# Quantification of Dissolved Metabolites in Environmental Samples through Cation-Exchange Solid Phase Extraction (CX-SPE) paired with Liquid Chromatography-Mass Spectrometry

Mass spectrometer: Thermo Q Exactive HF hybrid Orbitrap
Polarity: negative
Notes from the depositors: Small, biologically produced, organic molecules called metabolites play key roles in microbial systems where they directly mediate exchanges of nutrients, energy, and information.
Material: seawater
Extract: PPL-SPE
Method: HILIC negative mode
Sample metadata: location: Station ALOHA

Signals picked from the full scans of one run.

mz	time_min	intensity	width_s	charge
169.069	3.56	3.4e5	20	1
131.035	3.59	4.0e5	7	-
82.040	3.60	1.1e6	13	-
68.013	3.60	6.5e5	18	-
148.051	3.60	5.1e5	7	-
66.009	3.60	3.7e5	5	-
114.935	3.65	5.6e5	8	-
61.987	3.66	2.4e6	20	-
110.975	3.77	3.4e6	8	1
122.035	3.77	3.6e5	17	-
283.265	3.82	1.5e6	512	-
114.935	3.82	4.7e5	8	-
114.935	4.01	5.1e5	11	-
122.035	4.04	3.3e5	15	-
115.026	4.07	4.0e6	14	1
114.019	4.07	2.2e6	14	-
61.987	4.09	2.3e6	29	-
114.935	4.17	5.3e5	16	-
65.013	4.36	1.3e6	6	-
82.040	4.36	1.1e6	6	-
92.024	4.36	8.4e5	6	-
66.009	4.36	3.5e5	6	-
136.051	4.37	5.5e5	6	-
135.944	4.42	4.5e5	33	-
114.935	4.43	4.8e5	6	-
61.987	4.45	2.2e6	10	-
132.056	4.45	1.1e6	9	1
120.056	4.45	7.9e5	9	1
145.051	4.45	7.0e5	8	-
130.040	4.45	6.5e5	9	-
105.045	4.45	5.8e5	9	-
131.036	4.45	5.0e5	8	1
118.040	4.45	5.0e5	8	-
148.051	4.45	4.5e5	13	-
157.051	4.45	4.1e5	5	1
147.067	4.45	4.1e5	8	1
159.067	4.45	3.6e5	9	1
122.035	4.45	3.1e5	20	-
175.062	4.45	2.8e5	11	-
114.935	4.56	4.8e5	15	-
